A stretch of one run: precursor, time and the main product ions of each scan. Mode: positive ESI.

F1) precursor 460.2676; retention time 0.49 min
    460.2684 = 100
    74.0976 = 51
    445.2329 = 50
    387.1809 = 2
    415.2134 = 2
    119.0855 = 2
    432.2340 = 1

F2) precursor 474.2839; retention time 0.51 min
    474.2825 = 100
    88.1133 = 60
    88.0767 = 12
    425.1349 = 9
    387.1779 = 4

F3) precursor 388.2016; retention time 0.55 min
    105.0697 = 100
    106.0738 = 53
    121.0642 = 21
    122.0684 = 9
    268.1272 = 7
    129.0546 = 7
    371.2282 = 6
    282.1076 = 5
    267.1234 = 5
    147.0650 = 4

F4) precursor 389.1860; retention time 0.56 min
    389.1862 = 100
    105.0707 = 62
    106.0739 = 29
    268.1265 = 13
    107.0758 = 11
    121.0647 = 11
    122.0678 = 8
    372.3173 = 8
    263.0889 = 7
    369.1750 = 7

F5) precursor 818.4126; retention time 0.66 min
    473.2625 = 100
    415.2112 = 33
    432.2386 = 16
    818.4117 = 9
    387.1800 = 8
    404.2048 = 6
    119.0852 = 4

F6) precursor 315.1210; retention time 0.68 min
    225.1957 = 100
    149.0584 = 32
    225.1486 = 6
    143.1177 = 6
    105.0325 = 5
    225.1296 = 4
    315.1221 = 4
    292.9853 = 3
    214.9730 = 2

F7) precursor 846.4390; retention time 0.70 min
    415.2104 = 100
    432.2375 = 45
    846.4385 = 23
    616.4623 = 11
    119.0851 = 11
    281.1394 = 5
    135.0806 = 3
    599.4320 = 2
    397.1997 = 2
    295.1156 = 2

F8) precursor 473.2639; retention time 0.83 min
    473.2655 = 100
    460.2673 = 35
    415.2087 = 33
    59.0619 = 33
    133.0807 = 3
    358.9884 = 3
    357.1519 = 2
    281.1384 = 2
    460.3299 = 2
    186.1206 = 2

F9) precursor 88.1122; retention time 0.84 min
    88.1130 = 100
    70.0677 = 10

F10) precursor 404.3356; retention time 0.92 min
    404.3365 = 100
    337.2351 = 77
    387.1784 = 71
    337.0760 = 25
    121.0656 = 17
    105.0715 = 16
    191.1790 = 14
    267.1218 = 10
    135.1151 = 6
    387.3232 = 6

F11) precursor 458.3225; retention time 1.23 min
    271.1525 = 100
    383.2789 = 85
    400.3056 = 61
    165.0936 = 12
    441.3365 = 10
    275.2023 = 9
    400.2475 = 9
    277.2140 = 8
    133.0891 = 5
    183.1083 = 5

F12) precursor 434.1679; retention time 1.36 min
    434.1683 = 100
    389.1138 = 21
    297.0834 = 18
    225.0444 = 13
    223.0621 = 12
    299.0622 = 8
    371.0995 = 7
    167.0552 = 5
    399.2717 = 3
    351.1985 = 3

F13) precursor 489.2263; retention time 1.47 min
    489.2262 = 100
    105.0698 = 20
    369.1740 = 14
    383.1496 = 6
    293.1001 = 5
    472.3394 = 5
    249.1107 = 5
    119.0500 = 4
    272.9917 = 3
    444.9950 = 3

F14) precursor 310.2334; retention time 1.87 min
    310.2344 = 100
    293.1945 = 29
    293.1750 = 22
    101.0599 = 13
    227.0997 = 5
    237.1126 = 4
    275.1440 = 3
    293.2233 = 3
    191.1111 = 3
    243.0130 = 3

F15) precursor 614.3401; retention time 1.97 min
    510.3544 = 100
    532.3368 = 72
    614.3374 = 53
    473.2624 = 31
    451.2191 = 18
    184.0728 = 15
    492.3441 = 11
    554.3143 = 8
    568.4109 = 4
    327.2878 = 3

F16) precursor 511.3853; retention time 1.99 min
    184.0741 = 100
    493.3489 = 46
    185.0768 = 28
    104.1083 = 20
    105.1111 = 6
    125.0000 = 6
    328.2929 = 5
    509.7277 = 4
    86.0976 = 3
    434.2754 = 2

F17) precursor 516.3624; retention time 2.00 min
    516.3629 = 100
    511.3568 = 78
    184.0734 = 49
    457.2898 = 41
    493.3480 = 18
    185.0766 = 16
    413.2623 = 6
    327.2893 = 4
    328.2927 = 4
    124.9993 = 4

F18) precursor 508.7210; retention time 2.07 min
    184.0731 = 100
    492.3444 = 57
    372.1003 = 21
    355.0704 = 13
    104.1077 = 13
    491.2973 = 12
    464.1307 = 11
    88.1137 = 11
    223.0609 = 11
    299.0685 = 9

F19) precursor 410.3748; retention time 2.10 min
    410.3740 = 100
    59.0626 = 59
    393.3269 = 3
    352.3214 = 2
    239.1441 = 2
    87.0449 = 2
    393.2112 = 1

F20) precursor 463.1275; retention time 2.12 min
    299.0611 = 100
    223.0630 = 75
    297.0813 = 45
    225.0432 = 43
    371.1003 = 36
    355.0688 = 35
    410.3770 = 31
    463.1332 = 18
    167.0557 = 14
    445.1217 = 13

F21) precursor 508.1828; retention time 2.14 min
    508.1878 = 100
    463.1273 = 14
    297.0816 = 11
    371.0992 = 9
    299.0630 = 8
    223.0629 = 8
    445.1161 = 6
    355.0731 = 6
    491.2904 = 3
    167.0530 = 3

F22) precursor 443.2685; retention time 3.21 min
    443.2679 = 100
    327.2202 = 66
    345.2309 = 59
    383.2468 = 15
    383.3298 = 13
    341.2367 = 11
    309.2089 = 10
    359.2471 = 8
    401.2582 = 6
    387.2763 = 3

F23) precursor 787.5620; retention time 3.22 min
    787.5594 = 100
    443.2681 = 95
    727.5389 = 36
    327.2211 = 13
    345.2315 = 12
    653.5027 = 9
    383.2475 = 8
    635.4924 = 8
    401.2567 = 7
    461.2782 = 4

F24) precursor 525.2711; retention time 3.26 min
    465.2484 = 100
    525.2690 = 29
    367.2818 = 23
    391.2098 = 15
    409.2230 = 10
    405.2277 = 8
    213.0038 = 5
    449.2830 = 5
    389.2643 = 3
    463.7712 = 3

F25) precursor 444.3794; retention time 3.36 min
    444.3790 = 100
    59.0622 = 98
    431.3852 = 30
    431.2236 = 9
    431.2599 = 8
    399.2533 = 7
    427.3166 = 5
    427.2914 = 4
    315.1808 = 4
    367.2848 = 3

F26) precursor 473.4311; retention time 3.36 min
    88.1129 = 100
    473.4274 = 63
    444.3790 = 56
    413.2632 = 41
    444.4099 = 19
    444.2773 = 17
    414.2669 = 16
    88.0768 = 13
    431.3892 = 9
    444.3300 = 8

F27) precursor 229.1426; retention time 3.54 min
    187.1422 = 100
    127.0874 = 52
    229.1453 = 45
    187.1084 = 36
    127.9530 = 28
    145.9637 = 21
    212.0930 = 19
    129.0548 = 12
    168.9800 = 10
    59.0616 = 10

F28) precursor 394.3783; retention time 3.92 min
    59.0623 = 100
    394.3794 = 44
    151.0277 = 24
    150.0260 = 20
    149.0235 = 19
    195.1223 = 12
    381.3823 = 11
    152.0309 = 10
    377.3244 = 9
    381.2983 = 8

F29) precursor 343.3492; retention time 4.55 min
    340.3477 = 100
    343.3481 = 40
    323.3236 = 13
    321.3115 = 8
    305.3150 = 8
    163.0756 = 5
    150.1374 = 3
    235.2315 = 2
    327.0771 = 2

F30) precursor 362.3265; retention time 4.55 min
    338.3411 = 100
    362.3304 = 29
    321.3133 = 21
    303.3029 = 12
    149.1315 = 4
    268.2658 = 3
    296.3287 = 3
    282.2794 = 3
    135.1164 = 2
    254.2464 = 2

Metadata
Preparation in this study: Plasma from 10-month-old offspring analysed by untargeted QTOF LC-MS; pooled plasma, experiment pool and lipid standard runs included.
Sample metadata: run type: standard; material: lipid standards
Project: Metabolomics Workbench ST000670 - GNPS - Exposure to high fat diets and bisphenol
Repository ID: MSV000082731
